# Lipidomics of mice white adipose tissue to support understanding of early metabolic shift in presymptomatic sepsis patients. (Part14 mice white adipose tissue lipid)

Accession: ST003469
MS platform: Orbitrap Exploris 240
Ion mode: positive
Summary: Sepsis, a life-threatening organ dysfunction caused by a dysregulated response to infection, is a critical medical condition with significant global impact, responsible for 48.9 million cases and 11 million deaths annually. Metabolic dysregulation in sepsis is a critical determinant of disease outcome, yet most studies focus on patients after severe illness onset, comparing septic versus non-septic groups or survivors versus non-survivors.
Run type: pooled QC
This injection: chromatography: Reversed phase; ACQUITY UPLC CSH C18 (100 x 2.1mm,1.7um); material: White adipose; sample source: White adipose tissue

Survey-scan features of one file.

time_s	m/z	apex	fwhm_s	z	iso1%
637	680.480	1.2e7	10	1	49
639	736.543	9.2e7	10	1	49
645	984.237	5.4e7	10	1	97
657	834.220	3.5e7	10	1	78
659	634.541	2.8e8	8	1	44
659	640.499	2.7e7	10	1	25
659	662.572	2.0e7	11	1	45
659	617.514	1.0e7	9	1	44
659	676.588	1.0e7	12	1	46
659	655.470	2.9e7	12	1	43
660	639.496	6.3e7	11	-	-
661	744.554	2.0e7	10	1	48
661	812.616	8.8e6	11	1	53
673	1044.204	2.9e7	27	1	95
688	834.220	1.1e8	11	1	78
689	712.289	2.2e7	10	1	66
710	1044.204	2.0e7	18	1	98
729	984.237	4.3e7	12	1	93
730	1012.268	1.1e7	12	1	96
735	908.239	1.2e7	12	1	86
736	1044.204	2.0e7	12	1	95
740	684.203	4.4e7	11	1	67
755	668.263	1.0e7	11	1	56
756	920.329	2.1e7	12	1	89
757	892.299	6.6e8	11	1	84
758	948.361	1.4e7	11	1	85
762	788.616	5.6e7	14	1	47
764	908.239	4.1e7	12	1	85
771	1040.299	2.0e7	13	1	99
772	818.279	9.7e6	12	1	73
772	741.195	9.5e6	12	1	73
783	1014.267	1.5e7	7	-	-
785	984.237	1.0e8	8	1	91
785	1012.267	1.5e7	7	1	98
787	1044.204	3.6e7	7	1	99
787	1100.266	1.4e7	6	1	95
787	908.239	1.3e7	5	1	89
789	610.541	2.0e8	4	1	41
789	774.253	9.7e7	3	1	78
789	615.496	6.5e7	4	1	40
789	757.227	2.4e7	3	-	-
789	631.470	1.8e7	3	1	39
789	1208.003	1.4e7	3	1	79
789	667.177	3.4e7	3	1	64
789	758.227	1.9e7	3	1	75
789	1252.283	9.0e6	4	-	-
791	1117.353	1.3e7	6	1	53
791	355.070	1.9e7	4	1	29
791	359.029	1.6e7	5	1	32
792	1072.308	3.4e9	5	1	104
792	1128.370	9.7e7	6	1	110
792	202.078	5.0e7	5	1	15
792	1100.337	3.6e7	6	1	99
792	1093.236	2.6e7	4	1	101
792	1073.187	2.1e7	4	-	-
792	1114.350	1.9e7	6	1	98
792	1039.269	1.8e7	4	-	-
792	1075.184	1.5e7	4	1	37
792	1037.269	1.4e7	5	1	100
792	299.062	1.2e7	5	1	23
792	203.086	1.0e7	5	-	-
792	285.010	9.1e6	4	-	-
793	268.978	9.7e6	5	-	-
794	1041.299	3.4e7	4	1	98
794	1040.300	3.0e7	5	-	-
794	969.209	1.8e7	4	1	56
794	968.210	1.7e7	4	-	-
794	967.211	1.5e7	4	-	-
794	848.272	2.0e8	3	1	81
794	1058.255	2.7e7	3	1	80
794	746.569	2.1e7	4	1	52
795	636.556	5.1e8	4	1	43
795	641.512	9.1e7	4	1	44
795	657.486	2.4e7	5	1	51
795	1260.034	2.2e7	4	1	81
795	619.530	1.6e7	3	1	38
795	601.519	1.5e7	4	1	39
796	664.588	1.0e7	4	1	54
797	1047.203	2.1e7	6	-	-
797	1250.283	9.7e6	21	-	-
798	1296.343	1.0e7	4	1	120
798	984.237	1.1e8	8	1	92
798	774.253	1.8e7	4	1	69
803	908.239	3.7e7	4	1	84
804	1100.267	3.7e7	6	1	102
804	1072.234	1.3e7	5	1	102
804	1044.204	7.0e7	5	1	99
804	1134.254	5.9e7	5	1	106
805	1192.316	2.1e7	6	1	70
805	1194.221	2.1e7	20	1	109
805	1190.316	1.9e7	6	-	-
805	758.222	1.8e7	3	1	68
805	829.680	9.0e6	4	1	48
805	1251.284	1.1e7	21	1	103
806	744.206	1.8e7	4	1	69
807	924.270	3.2e7	3	1	90
810	984.237	2.2e8	4	1	93
810	786.307	7.9e7	3	1	72
810	1040.298	5.1e7	4	1	98
810	1012.267	2.1e7	5	1	97
810	1026.284	1.6e7	5	1	89
810	967.213	1.3e7	4	1	85
810	991.185	9.1e6	5	1	64
810	990.191	8.6e6	5	-	-
812	704.583	1.5e7	3	1	45
812	862.287	8.7e6	3	-	-
813	924.270	1.8e8	3	1	86
813	952.301	1.5e7	3	1	88
813	817.193	1.1e7	4	1	79
813	980.333	8.8e6	3	-	-
813	981.334	8.7e6	3	1	86
813	1013.311	8.5e6	3	-	-
815	966.317	1.5e9	3	1	93
815	1022.380	3.3e7	3	1	99
815	995.349	2.0e7	3	1	83
815	994.348	1.9e7	3	-	-
815	1008.361	1.1e7	3	1	96
815	889.232	8.9e6	3	1	75
815	982.257	6.1e7	3	1	98
815	1038.319	1.5e7	3	1	93
816	892.298	1.3e7	4	1	76
817	202.078	5.5e7	5	1	10
817	1169.255	2.3e7	4	1	70
817	1167.255	1.9e7	4	1	97
817	355.070	1.4e7	5	1	22
817	1146.327	2.8e9	4	1	110
817	1174.356	5.3e7	4	1	104
817	1147.159	2.1e7	4	1	97
817	1147.495	1.9e7	4	1	105
817	1148.191	1.7e7	4	1	57
817	1147.461	1.7e7	3	1	79
817	1147.195	1.4e7	4	-	-
817	359.029	1.4e7	5	-	-
817	299.062	1.1e7	5	1	25
817	1112.290	1.1e7	4	1	101
817	203.086	9.9e6	5	-	-
817	285.010	9.7e6	5	-	-
817	1173.340	9.7e6	3	-	-
817	1111.288	9.6e6	5	-	-
818	1203.390	1.4e8	5	1	98
818	1202.389	1.1e8	5	-	-
818	1188.368	1.9e7	5	1	104
819	813.684	4.5e7	4	1	56
819	1250.283	9.1e6	8	-	-
820	758.222	8.8e7	3	1	75
820	1134.255	5.4e7	5	1	107
820	924.270	4.0e7	4	-	-
820	787.669	4.0e7	4	1	51
820	925.271	3.9e7	4	1	83
820	1190.310	3.1e7	4	1	119
820	790.632	9.5e6	5	1	44
820	591.496	1.0e7	3	1	35
820	814.285	8.7e6	3	1	83
821	1132.273	1.4e7	3	1	109
822	742.281	3.4e7	3	1	74
822	684.239	1.1e7	3	1	68
822	1387.194	2.9e7	5	1	111
822	1386.194	1.9e7	6	-	-
822	1442.257	1.2e7	5	1	136
822	730.599	1.1e7	4	1	43
824	617.512	3.1e7	3	1	43
824	1212.034	1.0e7	3	1	84
824	612.556	5.7e7	4	1	43
825	922.291	2.0e8	4	1	89
825	1352.206	2.7e7	4	1	124
825	1296.144	2.5e7	4	1	115
826	980.333	1.3e7	4	1	89
826	1447.160	8.9e6	5	1	97
827	926.270	1.2e8	3	1	57
827	952.301	9.6e6	4	1	93
827	889.233	8.6e6	4	-	-
828	638.572	1.0e8	4	1	44
828	643.527	2.8e7	4	1	45
828	659.501	8.7e6	4	1	44
829	1058.256	1.5e7	5	1	99
830	737.546	1.0e7	30	1	27
831	1236.178	8.9e7	8	1	115
831	1176.210	8.4e7	6	1	113
831	1292.239	4.6e7	5	1	118
831	1074.288	4.4e7	3	1	108
831	1233.274	4.2e7	5	1	97
831	1232.273	3.4e7	6	-	-
831	1086.160	1.4e7	3	1	98
831	1265.207	1.1e7	5	1	72
831	1279.224	8.9e6	5	1	104
832	1267.270	8.8e6	5	1	114
833	1027.194	1.2e8	3	1	95
833	1444.382	1.0e7	4	1	141
833	1026.193	1.1e8	3	-	-
833	664.588	1.9e7	3	1	45
836	1220.346	2.2e9	3	1	116
836	1276.408	1.2e8	4	1	123
836	202.078	4.1e7	5	1	11
836	1248.373	2.3e7	5	1	108
836	1241.275	2.1e7	3	1	110
836	203.086	9.9e6	5	-	-
836	1187.304	9.4e6	5	1	78
836	359.028	9.3e6	6	1	29
836	1230.298	8.5e6	3	-	-
837	1262.387	1.6e7	5	1	126
